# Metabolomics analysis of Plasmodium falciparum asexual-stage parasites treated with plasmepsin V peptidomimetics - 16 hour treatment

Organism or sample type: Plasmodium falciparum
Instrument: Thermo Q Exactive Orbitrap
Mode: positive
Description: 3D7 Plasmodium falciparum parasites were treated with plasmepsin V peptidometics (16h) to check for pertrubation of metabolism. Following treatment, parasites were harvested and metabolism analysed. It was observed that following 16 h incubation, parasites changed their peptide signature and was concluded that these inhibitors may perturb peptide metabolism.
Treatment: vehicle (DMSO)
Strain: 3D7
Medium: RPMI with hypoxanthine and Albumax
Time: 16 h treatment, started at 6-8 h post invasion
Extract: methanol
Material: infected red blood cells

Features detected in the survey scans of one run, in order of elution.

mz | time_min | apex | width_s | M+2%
570.847 | 11.43 | 1.4e5 | 67 | -
694.847 | 11.43 | 1.2e5 | 82 | -
218.121 | 11.43 | 6.4e4 | 18 | -
664.347 | 11.43 | 4.4e4 | 12 | -
497.855 | 11.43 | 3.9e4 | 10 | -
362.240 | 11.45 | 7.0e4 | 8 | -
95.060 | 11.45 | 5.9e4 | 5 | -
148.039 | 11.45 | 4.7e4 | 8 | -
173.128 | 11.45 | 3.7e4 | 5 | -
717.329 | 11.45 | 3.7e4 | 5 | -
163.075 | 11.45 | 3.6e4 | 29 | -
453.891 | 11.45 | 3.6e4 | 13 | -
537.874 | 11.47 | 9.2e4 | 21 | -
1030.775 | 11.47 | 7.7e4 | 25 | -
915.791 | 11.47 | 7.4e4 | 58 | -
1178.730 | 11.47 | 6.8e4 | 18 | -
1041.764 | 11.47 | 5.6e4 | 17 | -
127.050 | 11.47 | 5.6e4 | 9 | -
760.791 | 11.47 | 4.5e4 | 13 | -
304.248 | 11.47 | 4.2e4 | 6 | -
1136.737 | 11.48 | 7.4e4 | 12 | -
251.164 | 11.48 | 6.2e4 | 17 | -
212.122 | 11.48 | 5.5e4 | 11 | -
340.314 | 11.48 | 5.1e4 | 7 | -
464.334 | 11.48 | 4.5e4 | 13 | -
212.178 | 11.48 | 4.3e4 | 16 | -
124.087 | 11.48 | 4.0e4 | 19 | -
177.091 | 11.48 | 3.6e4 | 5 | -
230.248 | 11.50 | 1.6e5 | 61 | -
843.302 | 11.50 | 3.9e4 | 19 | -
277.730 | 11.50 | 3.8e4 | 7 | -
590.856 | 11.52 | 1.1e5 | 26 | -
1052.757 | 11.52 | 1.1e5 | 49 | -
685.828 | 11.52 | 9.5e4 | 38 | -
393.864 | 11.52 | 9.4e4 | 18 | -
1094.746 | 11.52 | 5.9e4 | 13 | -
1220.720 | 11.52 | 4.4e4 | 18 | -
615.183 | 11.52 | 3.7e4 | 10 | -
654.829 | 11.53 | 1.1e5 | 39 | -
268.072 | 11.53 | 6.2e4 | 10 | -
530.828 | 11.53 | 4.7e4 | 13 | -
1114.757 | 11.53 | 4.4e4 | 16 | -
213.123 | 11.53 | 3.9e4 | 11 | -
508.846 | 11.55 | 7.7e4 | 44 | -
340.180 | 11.55 | 5.2e4 | 9 | -
198.088 | 11.55 | 4.1e4 | 4 | -
446.845 | 11.56 | 3.0e5 | 80 | -
486.868 | 11.56 | 1.4e5 | 52 | -
220.106 | 11.56 | 1.3e5 | 16 | -
413.859 | 11.56 | 1.2e5 | 59 | -
212.129 | 11.56 | 9.1e4 | 8 | -
352.252 | 11.56 | 8.9e4 | 16 | -
212.056 | 11.56 | 7.2e4 | 9 | -
340.328 | 11.56 | 6.8e4 | 9 | -
198.105 | 11.56 | 6.1e4 | 13 | -
559.856 | 11.56 | 5.6e4 | 16 | -
198.154 | 11.56 | 5.5e4 | 4 | -
247.094 | 11.56 | 4.4e4 | 9 | -
212.017 | 11.56 | 3.4e4 | 14 | -
716.829 | 11.58 | 2.5e5 | 77 | -
146.980 | 11.58 | 1.0e5 | 173 | -
466.843 | 11.58 | 5.1e4 | 14 | -
612.836 | 11.58 | 4.8e4 | 5 | -
352.117 | 11.58 | 3.7e4 | 14 | -
299.712 | 11.58 | 3.6e4 | 13 | -
552.810 | 11.60 | 1.3e5 | 77 | -
601.847 | 11.60 | 1.1e5 | 29 | -
95.060 | 11.60 | 9.6e4 | 14 | -
114.091 | 11.60 | 8.7e4 | 42 | -
250.188 | 11.60 | 5.9e4 | 10 | -
130.966 | 11.60 | 5.7e4 | 7 | -
85.064 | 11.60 | 4.7e4 | 32 | -
212.011 | 11.60 | 4.6e4 | 12 | -
192.106 | 11.60 | 4.5e4 | 7 | -
579.865 | 11.61 | 1.3e5 | 6 | -
212.175 | 11.61 | 5.2e4 | 16 | -
622.353 | 11.61 | 4.9e4 | 6 | -
145.047 | 11.61 | 3.9e4 | 8 | -
412.796 | 11.61 | 3.4e4 | 16 | -
676.810 | 11.63 | 6.4e4 | 17 | -
160.133 | 11.63 | 5.6e4 | 12 | -
696.818 | 11.63 | 4.6e4 | 14 | -
224.113 | 11.64 | 2.4e5 | 17 | -
592.797 | 11.64 | 7.6e4 | 7 | -
581.836 | 11.64 | 6.1e4 | 10 | -
267.155 | 11.64 | 5.8e4 | 8 | -
462.851 | 11.64 | 5.1e4 | 17 | -
230.139 | 11.64 | 4.2e4 | 13 | -
633.347 | 11.64 | 3.9e4 | 16 | -
780.802 | 11.66 | 4.6e4 | 10 | -
539.847 | 11.66 | 4.1e4 | 34 | -
183.102 | 11.66 | 3.6e4 | 5 | -
144.065 | 11.69 | 3.4e4 | 14 | -
132.065 | 11.69 | 3.3e4 | 19 | -
100.112 | 11.71 | 1.0e5 | 57 | -
167.053 | 11.71 | 3.9e4 | 8 | -
123.055 | 11.71 | 3.7e4 | 7 | -
205.090 | 11.73 | 9.7e4 | 27 | -
486.836 | 11.73 | 9.2e4 | 22 | -
990.755 | 11.73 | 4.8e4 | 14 | -
326.280 | 11.73 | 4.3e4 | 16 | -
194.084 | 11.74 | 9.6e4 | 55 | -
392.287 | 11.74 | 5.5e4 | 46 | -
342.265 | 11.74 | 4.8e4 | 6 | -
129.102 | 11.74 | 4.0e4 | 13 | -
245.082 | 11.76 | 1.8e5 | 30 | -
144.102 | 11.76 | 7.4e4 | 16 | -
465.168 | 11.76 | 6.0e4 | 15 | -
150.026 | 11.76 | 4.8e4 | 7 | -
227.139 | 11.76 | 4.4e4 | 6 | -
224.101 | 11.76 | 3.8e4 | 11 | -
633.850 | 11.76 | 3.8e4 | 10 | -
216.123 | 11.77 | 6.9e4 | 15 | -
230.113 | 11.79 | 6.0e4 | 20 | -
227.086 | 11.79 | 4.9e4 | 6 | -
304.248 | 11.79 | 3.9e4 | 26 | -
539.847 | 11.79 | 3.4e4 | 6 | -
227.114 | 11.81 | 5.7e4 | 16 | -
177.091 | 11.82 | 4.1e4 | 7 | -
151.032 | 11.84 | 4.5e4 | 17 | -
612.835 | 11.84 | 3.4e4 | 12 | -
186.076 | 11.86 | 2.8e5 | 35 | -
126.055 | 11.86 | 6.7e4 | 35 | -
173.042 | 11.86 | 5.9e4 | 17 | -
267.155 | 11.86 | 5.8e4 | 10 | -
218.111 | 11.87 | 6.1e4 | 10 | -
146.165 | 11.87 | 5.1e4 | 5 | -
412.795 | 11.87 | 4.1e4 | 17 | -
727.400 | 11.87 | 4.0e4 | 9 | -
215.128 | 11.87 | 3.6e4 | 10 | -
192.123 | 11.89 | 2.3e5 | 15 | -
453.410 | 11.89 | 7.1e4 | 6 | -
227.199 | 11.89 | 6.1e4 | 6 | -
212.176 | 11.89 | 4.2e4 | 7 | -
113.334 | 11.89 | 3.5e4 | 202 | -
599.401 | 11.90 | 7.6e4 | 18 | -
227.152 | 11.90 | 5.9e4 | 39 | -
649.393 | 11.90 | 5.0e4 | 16 | -
261.119 | 11.90 | 4.1e4 | 11 | -
327.008 | 11.92 | 6.2e4 | 6 | -
193.143 | 11.92 | 4.2e4 | 16 | -
559.857 | 11.92 | 3.4e4 | 8 | -
326.080 | 11.94 | 3.6e4 | 15 | -
455.166 | 11.95 | 8.9e4 | 16 | -
340.190 | 11.97 | 9.2e4 | 7 | -
212.123 | 11.97 | 8.3e4 | 31 | -
302.565 | 11.97 | 6.5e4 | 15 | -
168.065 | 11.97 | 5.9e4 | 10 | -
607.403 | 11.97 | 4.1e4 | 4 | -
435.979 | 11.99 | 5.0e4 | 16 | -
183.065 | 11.99 | 4.7e4 | 11 | -
691.384 | 11.99 | 4.5e4 | 10 | -
294.206 | 11.99 | 4.2e4 | 15 | -
249.205 | 11.99 | 4.0e4 | 28 | -
212.054 | 12.00 | 1.0e5 | 6 | -
352.253 | 12.00 | 4.6e4 | 5 | -
231.186 | 12.00 | 4.3e4 | 8 | -
201.576 | 12.00 | 3.8e4 | 13 | -
212.134 | 12.02 | 9.5e4 | 11 | -
340.339 | 12.02 | 6.6e4 | 11 | -
227.138 | 12.02 | 6.3e4 | 7 | -
816.701 | 12.02 | 5.9e4 | 9 | -
227.219 | 12.02 | 4.6e4 | 12 | -
146.081 | 12.03 | 1.3e5 | 15 | -
88.076 | 12.03 | 5.7e4 | 23 | -
212.014 | 12.03 | 4.4e4 | 8 | -
687.922 | 12.03 | 4.4e4 | 7 | -
178.071 | 12.05 | 2.5e5 | 22 | -
268.014 | 12.05 | 1.5e5 | 16 | -
192.087 | 12.05 | 1.3e5 | 16 | -
373.978 | 12.05 | 1.1e5 | 15 | -
260.053 | 12.05 | 1.0e5 | 32 | -
413.790 | 12.05 | 8.3e4 | 22 | -
212.068 | 12.05 | 7.1e4 | 20 | -
479.942 | 12.05 | 6.8e4 | 8 | -
152.057 | 12.05 | 5.5e4 | 8 | -
183.026 | 12.05 | 4.9e4 | 18 | -
161.044 | 12.05 | 4.4e4 | 18 | -
702.375 | 12.05 | 4.4e4 | 12 | -
130.966 | 12.05 | 4.3e4 | 16 | -
387.248 | 12.05 | 3.9e4 | 26 | -
339.176 | 12.07 | 3.8e4 | 11 | -
202.042 | 12.08 | 1.7e5 | 17 | -
581.961 | 12.08 | 8.0e4 | 16 | -
374.238 | 12.08 | 4.9e4 | 12 | -
217.154 | 12.08 | 4.3e4 | 14 | -
173.136 | 12.10 | 1.5e5 | 18 | -
242.158 | 12.10 | 1.3e5 | 23 | -
402.144 | 12.10 | 5.6e4 | 16 | -
162.050 | 12.10 | 5.4e4 | 9 | -
603.942 | 12.10 | 4.6e4 | 11 | -
247.128 | 12.12 | 9.8e4 | 12 | -
308.006 | 12.12 | 5.4e4 | 5 | -
330.014 | 12.12 | 3.8e4 | 6 | -
329.174 | 12.13 | 5.2e4 | 7 | -
168.066 | 12.13 | 4.5e4 | 6 | -
733.252 | 12.13 | 4.4e4 | 15 | -
351.997 | 12.13 | 4.1e4 | 17 | -
413.971 | 12.15 | 7.0e4 | 14 | -
222.112 | 12.15 | 6.6e4 | 7 | -
